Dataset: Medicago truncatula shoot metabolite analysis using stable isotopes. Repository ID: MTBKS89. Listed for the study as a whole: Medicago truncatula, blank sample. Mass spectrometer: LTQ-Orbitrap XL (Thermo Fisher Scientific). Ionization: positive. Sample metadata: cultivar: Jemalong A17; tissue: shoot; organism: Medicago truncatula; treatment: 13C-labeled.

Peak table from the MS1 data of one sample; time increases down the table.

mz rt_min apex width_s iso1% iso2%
109.519 33.84 1.2e5 12 35 -
531.320 33.84 1.2e5 14 96 -
974.632 33.84 1.2e5 12 - -
491.300 33.92 6.3e5 12 - -
492.303 33.92 6.0e5 12 - -
490.296 33.92 4.4e5 12 - -
493.306 33.92 3.8e5 9 7 -
489.293 33.92 2.3e5 12 - -
497.258 33.92 1.3e5 12 - -
496.255 33.92 1.3e5 12 - -
696.397 34.11 3.3e5 12 37 11
679.370 34.11 2.5e5 12 38 -
701.352 34.11 1.8e5 12 43 -
379.675 34.11 1.4e5 12 53 -
457.332 34.15 3.6e5 12 33 5
503.338 34.15 3.6e5 12 32 7
228.269 34.15 2.2e5 12 20 -
1088.704 34.35 2.1e5 12 104 86
1086.697 34.35 1.8e5 12 100 -
1085.694 34.35 1.4e5 12 - -
651.411 34.51 3.8e5 12 41 7
489.358 34.51 1.6e5 9 27 -
471.348 34.51 1.6e5 12 32 -
668.438 34.51 1.2e5 9 38 -
408.260 34.62 1.7e5 97 - -
1176.711 34.66 1.4e5 12 107 102
811.449 34.82 1.2e5 12 53 -
167.013 34.86 2.7e5 209 6 -
404.320 34.90 1.4e5 259 25 -
418.299 34.90 1.3e5 210 28 -
125.986 34.94 1.8e5 207 - -
782.397 35.02 2.6e5 12 45 13
747.360 35.02 2.1e5 12 47 -
1072.672 35.10 3.4e5 12 102 103
1071.669 35.10 2.6e5 12 - -
1070.666 35.10 2.3e5 12 - -
1069.662 35.10 1.6e5 12 - -
1068.659 35.10 1.2e5 12 - -
669.366 35.10 1.2e5 12 - -
981.646 35.29 2.9e5 12 96 97
980.643 35.29 2.8e5 12 - -
941.512 35.29 2.3e5 12 62 21
979.640 35.29 2.1e5 12 - -
978.636 35.29 1.7e5 12 - -
299.092 35.49 1.7e5 12 - -
782.397 35.53 2.1e5 12 47 14
765.370 35.53 1.5e5 12 50 19
503.338 35.53 1.2e5 12 30 -
223.064 35.76 2.3e5 14 7 11
1114.208 35.88 5.4e5 13 111 95
1113.205 35.88 4.6e5 13 - -
1112.202 35.88 3.2e5 13 - -
1111.199 35.88 2.1e5 13 - -
123.857 36.09 3.4e5 17 - -
123.745 36.09 3.1e5 17 - -
124.191 36.09 2.9e5 17 28 -
228.196 36.09 2.2e5 22 14 -
1073.573 36.12 5.1e5 14 - -
123.968 36.12 4.4e5 16 - -
124.080 36.12 4.3e5 16 41 -
1104.677 36.12 3.3e5 16 - -
123.634 36.12 3.1e5 16 9 -
124.303 36.12 2.8e5 16 - -
123.523 36.12 2.5e5 16 - -
1103.674 36.12 2.1e5 16 - -
123.411 36.12 1.8e5 16 - -
596.342 36.12 1.7e5 31 - -
1102.670 36.12 1.5e5 16 - -
964.638 36.12 1.3e5 12 - -
965.642 36.12 1.3e5 12 90 57
1105.680 36.16 4.9e5 16 - -
597.346 36.16 2.5e5 29 103 -
596.844 36.16 2.0e5 31 - -
123.300 36.16 1.3e5 16 - -
1136.692 36.20 2.3e5 31 84 76
255.159 36.20 1.2e5 16 - -
318.360 36.74 1.6e5 9 - -
317.356 36.74 1.2e5 10 - -
319.363 36.74 1.2e5 9 36 -
515.405 36.78 2.2e5 36 - -
517.411 36.81 2.7e5 36 - -
516.408 36.84 2.6e5 36 - -
518.415 36.84 2.0e5 34 54 14
513.398 36.84 1.8e5 36 - -
512.394 36.84 1.5e5 41 - -
511.391 36.84 1.2e5 36 - -
266.233 36.87 3.4e5 18 15 -
514.401 36.87 1.9e5 38 - -
723.500 36.87 1.8e5 10 - -
724.503 36.87 1.8e5 10 70 35
722.497 36.87 1.6e5 10 - -
707.477 36.87 1.5e5 8 61 32
706.473 36.87 1.5e5 10 - -
705.470 36.87 1.2e5 10 - -
721.493 36.87 1.2e5 10 - -
105.070 36.90 1.7e5 7 9 -
795.337 36.95 5.6e5 9 48 13
790.381 36.95 5.3e5 8 52 12
233.581 36.95 4.1e5 11 31 -
165.076 36.95 3.0e5 9 7 -
285.134 36.95 2.5e5 11 16 -
267.123 36.95 2.0e5 11 13 -
425.137 36.95 1.7e5 15 23 10
460.270 36.95 1.4e5 13 29 -
489.228 36.95 1.3e5 8 44 -
811.311 36.95 1.3e5 9 49 -
406.155 36.95 1.2e5 9 57 -
369.170 36.98 1.5e5 9 20 -
281.102 36.98 1.5e5 11 16 -
549.081 37.45 1.7e5 12 - -
1200.711 37.49 5.7e5 14 118 -
1199.708 37.49 4.1e5 14 - -
1198.705 37.49 3.0e5 14 - -
1197.701 37.49 2.1e5 14 - -
1196.698 37.49 1.4e5 14 - -
1155.560 37.49 1.3e5 16 102 76
1161.580 37.49 1.3e5 14 68 41
650.440 37.69 2.1e5 96 38 -
432.239 37.72 1.8e5 13 24 -
387.181 37.72 1.5e5 13 22 -
102.034 37.80 2.8e5 24 - -
965.642 38.02 4.7e5 11 84 64
964.639 38.02 4.7e5 11 - -
963.636 38.02 3.8e5 13 - -
962.632 38.02 3.0e5 13 - -
961.629 38.02 2.3e5 13 - -
960.626 38.02 1.6e5 13 - -
496.345 38.23 2.3e5 11 - -
495.342 38.23 2.2e5 11 - -
497.349 38.23 2.2e5 11 - -
330.337 38.23 1.9e5 9 23 -
494.339 38.23 1.6e5 11 - -
498.352 38.23 1.2e5 11 28 -
102.034 38.56 2.6e5 360 - -
346.332 38.56 1.2e5 11 - -
412.234 38.74 1.3e5 13 23 -
199.181 39.77 1.5e5 15 16 -
329.134 39.81 1.3e5 11 - -
480.281 39.95 1.5e5 15 23 -
633.525 40.56 1.7e5 12 - -
634.528 40.56 1.7e5 12 - -
632.522 40.56 1.5e5 12 - -
635.532 40.56 1.3e5 12 - -
631.518 40.56 1.2e5 14 - -
343.267 40.60 3.4e5 66 19 -
538.392 40.67 2.4e5 14 - -
542.406 40.67 2.0e5 14 48 13
284.332 40.67 1.7e5 10 18 -
540.399 40.70 3.1e5 14 - -
541.402 40.70 2.8e5 14 - -
539.396 40.70 2.5e5 14 - -
537.389 40.70 2.2e5 14 - -
536.386 40.70 1.6e5 14 - -
535.382 40.70 1.4e5 14 - -
498.361 40.73 4.8e5 12 - -
499.364 40.73 4.6e5 12 - -
496.354 40.73 2.7e5 12 - -
497.358 40.77 3.9e5 12 - -
500.368 40.77 3.0e5 12 30 -
495.351 40.77 1.4e5 12 - -
521.392 41.17 3.0e5 10 - -
520.389 41.17 2.7e5 10 - -
556.430 41.17 2.3e5 12 - -
519.386 41.17 2.3e5 10 - -
522.396 41.17 2.2e5 10 - -
555.426 41.17 2.1e5 10 - -
557.433 41.17 1.8e5 10 59 14
518.382 41.17 1.5e5 10 - -
523.399 41.17 1.3e5 10 29 -
561.385 41.17 1.3e5 10 - -
554.423 41.21 1.5e5 10 - -
314.342 41.43 1.6e5 10 19 -
498.361 41.54 2.2e5 12 - -
499.364 41.54 2.2e5 12 - -
497.358 41.54 1.8e5 12 - -
496.354 41.54 1.3e5 12 - -
500.368 41.54 1.2e5 12 38 -
440.411 41.57 2.2e5 10 26 -
541.402 41.57 1.9e5 15 - -
540.399 41.57 1.9e5 15 - -
539.396 41.57 1.6e5 15 - -
537.389 41.57 1.3e5 15 - -
542.406 41.60 1.4e5 15 53 14
538.392 41.60 1.3e5 15 - -
369.385 41.69 1.5e5 11 21 -
326.379 41.75 4.8e5 12 25 -
555.426 41.79 1.3e5 12 - -
556.430 41.79 1.2e5 12 - -
170.097 42.15 6.6e5 14 13 -
223.182 42.21 3.4e5 14 - -
222.179 42.21 3.4e5 14 - -
221.176 42.21 2.7e5 14 - -
213.149 42.21 1.7e5 14 - -
224.186 42.21 1.6e5 14 - -
220.172 42.21 1.6e5 12 - -
341.251 42.41 2.5e5 299 21 -
617.530 42.44 3.9e5 12 - -
618.533 42.44 3.6e5 14 - -
616.527 42.44 3.4e5 12 - -
619.537 42.44 3.0e5 12 63 -
615.523 42.44 2.6e5 14 - -
614.520 42.44 1.8e5 14 - -
613.516 42.44 1.2e5 12 - -
399.264 42.50 1.3e5 403 - -
398.763 42.76 2.6e5 457 - -
852.562 43.05 1.6e5 520 - -
281.157 43.20 1.7e5 11 15 -
796.595 43.46 1.6e5 198 - -
934.648 43.52 1.5e5 166 - -
836.538 43.74 1.8e5 477 - -
539.368 43.95 1.6e5 9 55 -
575.505 44.02 2.8e5 423 - -
617.515 44.02 1.4e5 199 - -
517.354 44.08 3.1e5 11 52 -
519.832 44.08 1.4e5 11 56 -
472.354 44.11 3.7e5 13 - -
473.358 44.11 3.7e5 15 - -
471.351 44.11 2.9e5 15 - -
474.361 44.11 2.4e5 15 38 -
470.348 44.11 2.0e5 15 - -
495.341 44.24 5.4e5 11 50 -
497.819 44.24 2.2e5 11 54 -
972.649 44.24 1.3e5 11 50 17
200.201 44.33 2.8e5 11 12 -
473.328 44.36 5.6e5 11 55 -
928.622 44.36 4.8e5 11 45 14
475.806 44.36 3.2e5 11 51 -
468.442 44.39 3.5e5 9 34 -
453.793 44.51 2.9e5 11 49 -
889.551 44.51 1.9e5 11 47 13
451.315 44.51 1.4e5 13 65 -
543.418 44.63 3.3e5 19 - -
544.421 44.63 3.2e5 19 45 -
541.411 44.63 3.1e5 19 - -
540.408 44.63 2.4e5 19 - -
539.405 44.63 2.2e5 19 - -
538.401 44.63 1.6e5 19 - -
845.525 44.66 4.8e5 12 47 12
542.415 44.66 3.1e5 19 - -
823.543 44.66 1.6e5 12 54 17
779.516 44.80 3.2e5 12 39 11
824.574 44.80 1.3e5 12 46 -
578.524 44.91 1.3e5 401 - -
735.490 44.93 4.7e5 11 42 12
780.553 44.93 2.5e5 371 - -
723.519 44.93 1.4e5 459 - -
576.508 44.93 1.2e5 406 - -
691.464 45.07 5.9e5 11 36 8
736.522 45.07 2.5e5 11 41 9
729.420 45.09 1.2e5 11 37 -
689.522 45.15 1.2e5 29 - -
835.535 45.17 3.5e5 497 - -
688.519 45.17 1.3e5 32 - -
577.520 45.20 3.1e5 408 - -
572.438 45.20 1.2e5 10 31 -
647.438 45.23 5.7e5 11 38 8
692.496 45.23 2.6e5 11 40 11
568.458 45.33 2.4e5 10 35 -
761.580 45.33 1.2e5 502 - -
528.412 45.33 1.2e5 13 25 -
603.411 45.36 4.1e5 11 34 6
551.504 45.36 2.8e5 448 - -
648.469 45.36 1.9e5 11 35 9
484.385 45.50 1.4e5 12 29 -
581.367 45.53 4.7e5 12 31 5
559.385 45.53 2.7e5 12 35 -
604.443 45.53 1.6e5 10 31 -
235.170 45.55 1.4e5 14 - -
440.359 45.64 1.2e5 10 20 -
537.341 45.67 3.4e5 12 29 -
515.359 45.70 1.7e5 12 31 -
560.417 45.70 1.2e5 10 31 -
488.359 45.81 6.7e5 12 25 -
812.661 45.81 1.4e5 47 - -
493.315 45.85 2.5e5 11 29 -
813.665 45.90 1.6e5 49 - -
444.333 45.96 3.1e5 12 29 -
449.288 45.96 1.7e5 12 27 -
400.307 46.02 1.8e5 12 22 -
405.262 46.05 1.3e5 12 18 -
673.482 46.08 2.8e5 379 - -
749.534 46.08 2.2e5 394 41 -
697.482 46.20 4.8e5 341 - -
674.485 46.23 1.2e5 327 25 -
599.505 46.26 1.3e5 614 - -
542.415 46.28 1.9e5 26 - -
714.508 46.28 1.8e5 297 - -
544.422 46.28 1.6e5 24 50 -
766.561 46.28 1.5e5 431 - -
543.418 46.31 2.0e5 26 - -
541.411 46.31 1.6e5 28 - -
540.408 46.31 1.2e5 26 - -
698.485 46.40 2.3e5 321 - -
784.572 46.99 1.5e5 437 - -
814.634 46.99 1.3e5 499 - -
996.697 46.99 1.3e5 66 - -
793.647 47.08 2.0e5 47 - -
808.648 47.08 1.9e5 47 - -
353.319 47.08 1.8e5 47 - -
807.645 47.08 1.4e5 47 - -
630.591 47.08 1.2e5 47 - -
814.668 47.10 6.7e5 47 - -
993.748 47.10 6.4e5 56 - -
812.661 47.10 6.4e5 49 - -
1002.717 47.10 6.0e5 65 97 88
1001.713 47.10 5.8e5 63 - -
1000.710 47.10 4.8e5 63 - -
639.571 47.10 2.9e5 47 - -
998.704 47.10 2.8e5 63 - -
980.735 47.10 2.7e5 45 - -
979.732 47.10 2.6e5 45 - -
756.555 47.10 2.5e5 446 49 -
795.654 47.10 2.5e5 46 - -
796.658 47.10 2.2e5 49 - -
978.728 47.10 2.0e5 47 - -
977.725 47.10 1.7e5 42 - -
792.644 47.10 1.4e5 47 - -
626.578 47.10 1.3e5 46 - -
976.722 47.10 1.2e5 45 - -
641.578 47.13 6.3e5 49 - -
640.575 47.13 4.4e5 47 - -
816.675 47.13 4.0e5 47 - -
981.738 47.13 2.8e5 45 - -
797.661 47.13 2.1e5 47 - -
637.565 47.13 1.6e5 46 - -
352.316 47.15 1.7e5 45 - -
628.584 47.15 1.7e5 44 - -
1007.734 47.18 1.3e5 63 - -
638.568 47.21 1.9e5 47 - -
815.671 47.26 5.6e5 47 - -
811.658 47.26 5.4e5 47 - -
785.590 47.26 4.5e5 463 - -
992.745 47.26 4.3e5 58 - -
810.655 47.26 4.1e5 49 - -
1005.727 47.26 4.0e5 66 61 -
999.707 47.26 3.7e5 63 - -
809.651 47.26 3.1e5 44 - -
991.741 47.26 3.1e5 56 - -
817.678 47.26 2.2e5 47 - -
794.651 47.26 2.2e5 49 - -
990.738 47.26 2.1e5 56 - -
354.323 47.26 1.6e5 45 - -
629.588 47.26 1.5e5 49 - -
627.581 47.26 1.4e5 49 - -
1003.781 47.26 1.3e5 56 32 -
982.742 47.29 2.5e5 44 71 -
798.664 47.29 1.3e5 47 67 -
828.540 47.29 1.3e5 65 - -
989.735 47.34 1.5e5 59 - -
279.160 47.42 1.8e5 13 17 -
751.295 47.91 1.3e5 13 44 -
519.200 48.36 1.3e5 12 33 -
542.276 48.36 1.2e5 12 31 -
651.243 48.55 1.5e5 11 34 -
646.287 48.55 1.4e5 11 35 -
665.531 48.58 1.7e5 31 - -
664.528 48.58 1.6e5 29 - -
666.535 48.58 1.5e5 33 - -
335.259 48.58 1.3e5 84 25 -
754.556 48.61 1.6e5 71 30 -
313.274 48.61 1.4e5 80 21 -
663.525 48.61 1.2e5 38 - -
753.553 48.71 3.7e5 78 - -
864.617 48.77 1.7e5 12 - -
866.624 48.77 1.6e5 12 - -
865.621 48.77 1.6e5 12 - -
867.627 48.77 1.5e5 12 67 35
863.614 48.77 1.5e5 12 - -
862.611 48.77 1.2e5 12 - -
573.489 48.80 1.3e5 89 - -
285.299 48.84 2.0e5 27 9 -
391.285 48.96 3.6e5 46 26 -
818.592 49.09 1.4e5 36 74 52
817.588 49.09 1.3e5 30 - -
327.272 49.19 3.2e5 560 - -
618.519 49.22 1.3e5 75 - -
617.515 49.31 2.7e5 77 - -
802.554 49.34 1.8e5 75 - -
797.598 49.37 2.8e5 75 - -
506.255 49.43 5.0e5 11 33 6
489.228 49.43 4.3e5 11 34 7
511.210 49.43 1.5e5 11 32 -
433.355 49.43 1.2e5 11 - -
431.348 49.43 1.2e5 11 - -
432.352 49.46 1.4e5 13 - -
796.595 49.49 6.0e5 73 - -
720.636 49.49 2.3e5 27 - -
721.639 49.49 1.7e5 27 60 22
801.550 49.53 3.9e5 73 - -
718.629 49.53 3.0e5 23 - -
717.626 49.53 2.2e5 25 - -
715.619 49.53 1.3e5 25 - -
719.632 49.56 2.9e5 23 - -
716.622 49.56 1.8e5 27 - -
537.536 49.69 2.9e5 162 - -
860.595 49.69 1.7e5 12 - -
859.592 49.69 1.3e5 10 - -
863.605 49.72 2.3e5 14 85 70
862.602 49.72 2.2e5 10 - -
861.598 49.72 1.9e5 12 - -
